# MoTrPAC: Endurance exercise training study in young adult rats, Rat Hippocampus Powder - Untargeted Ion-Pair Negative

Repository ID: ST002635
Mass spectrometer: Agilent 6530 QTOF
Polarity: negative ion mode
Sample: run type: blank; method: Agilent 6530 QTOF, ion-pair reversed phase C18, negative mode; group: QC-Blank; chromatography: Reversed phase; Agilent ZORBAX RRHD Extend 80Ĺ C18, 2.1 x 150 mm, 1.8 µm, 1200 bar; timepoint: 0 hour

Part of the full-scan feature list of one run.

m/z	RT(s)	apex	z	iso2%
977.039	840	1.1e3	-	-
892.038	840	9.0e2	-	-
716.028	840	8.6e2	-	-
1145.052	841	1.9e3	-	-
1189.067	841	1.8e3	-	-
1121.057	841	1.7e3	-	-
1197.062	841	1.7e3	-	-
1167.058	841	1.7e3	-	-
1113.060	841	1.6e3	-	-
1137.052	841	1.6e3	-	-
1079.049	841	1.5e3	-	-
1031.047	841	1.5e3	-	-
1171.060	841	1.4e3	-	-
1058.063	841	1.2e3	-	-
1033.046	841	1.2e3	-	-
1132.058	841	1.2e3	-	-
1029.040	841	1.2e3	-	-
1013.042	841	1.1e3	-	-
1102.063	841	1.1e3	-	-
967.041	841	1.0e3	-	-
916.056	841	9.0e2	-	-
973.043	841	8.8e2	-	-
472.257	842	1.9e3	-	-
1097.057	842	1.9e3	-	-
1095.051	842	1.9e3	-	-
1075.044	842	1.8e3	-	-
1135.062	842	1.8e3	-	-
1191.058	842	1.7e3	-	-
1083.041	842	1.6e3	1	-
1143.061	842	1.6e3	1	-
1039.038	842	1.6e3	-	-
1125.040	842	1.5e3	-	-
1147.055	842	1.5e3	-	-
1045.035	842	1.5e3	-	-
1023.043	842	1.4e3	-	-
1059.050	842	1.4e3	-	-
1057.046	842	1.3e3	-	-
593.022	842	1.2e3	-	-
1094.065	842	1.2e3	-	-
1148.074	842	1.1e3	-	-
1162.059	842	1.1e3	-	-
1072.060	842	1.0e3	-	-
870.052	842	7.2e2	-	-
899.018	843	8.5e2	-	-
1138.069	844	1.3e3	-	-
979.035	844	1.3e3	-	-
959.034	844	1.1e3	-	-
790.010	845	1.1e3	-	-
994.048	845	9.9e2	-	-
747.010	845	9.6e2	-	-
944.993	846	1.1e3	-	-
914.995	846	9.7e2	-	-
835.006	846	7.7e2	-	-
1034.998	847	2.0e3	-	-
1042.993	847	1.9e3	-	-
1192.035	847	1.7e3	-	-
1047.023	847	1.7e3	-	-
131.944	847	1.5e3	-	-
936.044	847	8.1e2	-	-
1092.066	848	1.8e3	-	-
1105.044	848	1.7e3	-	-
961.026	848	1.3e3	-	-
882.046	848	9.9e2	-	-
760.009	848	8.3e2	-	-
706.002	848	7.4e2	-	-
778.007	848	7.0e2	-	-
1119.016	849	2.1e3	-	-
141.012	849	1.9e3	-	-
1015.000	849	1.7e3	-	-
911.005	849	1.4e3	-	-
1000.992	849	1.3e3	-	-
100.930	849	1.2e3	-	-
933.000	849	1.2e3	-	-
1089.005	850	2.0e3	-	-
1099.011	850	2.0e3	-	-
1147.015	850	2.0e3	-	-
1020.998	850	2.0e3	-	-
1059.006	850	1.9e3	-	-
1057.011	850	1.8e3	-	-
1017.006	850	1.7e3	-	-
1010.028	850	1.5e3	-	-
1098.025	850	1.5e3	-	-
979.002	850	1.5e3	-	-
987.002	850	1.4e3	-	-
932.022	850	1.3e3	-	-
528.455	850	1.2e3	-	-
486.255	850	1.0e3	-	-
931.000	850	9.8e2	-	-
893.018	850	8.3e2	-	-
1159.010	851	2.1e3	-	-
1121.011	851	2.0e3	-	-
1170.999	851	2.0e3	-	-
1135.004	851	2.0e3	-	-
1107.012	851	2.0e3	-	-
1051.009	851	2.0e3	-	-
1149.002	851	2.0e3	-	-
1105.003	851	1.9e3	-	-
387.013	851	1.9e3	-	-
1029.004	851	1.6e3	-	-
834.018	851	1.4e3	-	-
595.973	851	1.2e3	-	-
944.022	851	1.0e3	-	-
854.997	851	9.4e2	-	-
891.007	851	9.0e2	-	-
1073.015	852	1.9e3	-	-
995.001	852	1.7e3	-	-
1019.007	852	1.6e3	-	-
1033.002	852	1.6e3	-	-
1011.004	852	1.6e3	-	-
512.291	852	1.6e3	-	-
961.008	852	1.3e3	-	-
945.007	852	1.3e3	-	-
477.938	852	1.3e3	-	-
951.008	852	1.3e3	-	-
1003.011	852	1.2e3	-	-
280.150	852	1.1e3	-	-
352.234	852	1.0e3	-	-
942.027	852	9.5e2	-	-
283.252	852	8.5e2	-	-
862.017	852	7.1e2	-	-
1111.010	853	2.1e3	1	-
1053.000	853	2.0e3	-	-
1102.012	853	1.9e3	-	-
494.308	853	1.9e3	-	-
390.296	853	1.5e3	-	-
143.986	853	1.4e3	-	-
598.948	853	1.4e3	-	-
928.994	853	1.2e3	-	-
892.976	853	9.6e2	-	-
876.002	853	9.0e2	-	-
1072.997	854	2.0e3	-	-
1040.016	854	2.0e3	1	-
1124.014	854	2.0e3	-	-
1005.003	854	2.0e3	-	-
1038.998	854	1.9e3	-	-
1028.016	854	1.9e3	-	-
1063.006	854	1.9e3	-	-
1067.013	854	1.8e3	-	-
1047.008	854	1.8e3	-	-
407.251	854	1.7e3	-	-
1075.003	854	1.7e3	-	-
962.016	854	1.5e3	1	103
922.007	854	1.4e3	-	-
546.242	854	1.3e3	-	-
1039.193	854	1.3e3	-	-
939.008	854	1.3e3	-	-
894.002	854	1.2e3	-	-
920.993	854	1.1e3	-	-
840.017	854	1.1e3	-	-
874.987	854	9.7e2	-	-
394.251	854	8.9e2	-	-
1191.022	855	2.1e3	-	-
1034.014	855	2.0e3	1	95
996.011	855	1.9e3	-	-
970.019	855	1.8e3	-	-
1093.012	855	1.8e3	-	-
1009.006	855	1.7e3	-	-
977.002	855	1.6e3	-	-
546.250	855	1.4e3	-	-
936.994	855	1.3e3	-	-
967.017	855	1.2e3	-	-
511.000	855	1.2e3	-	-
447.305	855	1.0e3	-	-
888.986	855	1.0e3	-	-
635.992	855	9.9e2	-	-
392.281	855	8.9e2	-	-
888.018	855	8.7e2	-	-
837.012	855	7.5e2	-	-
1129.005	856	2.1e3	-	-
1122.016	856	2.0e3	-	-
112.982	856	2.0e3	-	-
1101.006	856	1.9e3	-	-
415.340	856	1.9e3	-	-
1014.012	856	1.9e3	-	-
1100.026	856	1.9e3	-	-
1069.009	856	1.9e3	-	-
954.018	856	1.8e3	-	-
978.009	856	1.8e3	-	-
1061.006	856	1.8e3	-	-
1027.003	856	1.7e3	-	-
1025.004	856	1.7e3	-	-
940.006	856	1.6e3	-	-
968.021	856	1.6e3	-	-
494.279	856	1.6e3	-	-
947.005	856	1.5e3	-	-
948.013	856	1.5e3	-	-
1026.021	856	1.5e3	-	-
1001.008	856	1.4e3	-	-
916.022	856	1.4e3	-	-
959.004	856	1.3e3	-	-
971.008	856	1.2e3	-	-
513.975	856	1.2e3	-	-
869.013	856	1.0e3	-	-
562.239	856	1.0e3	-	-
405.289	856	9.4e2	-	-
906.020	856	9.3e2	-	-
860.996	856	7.9e2	-	-
1134.023	857	2.0e3	1	-
1179.008	857	2.0e3	-	-
1044.009	857	2.0e3	-	-
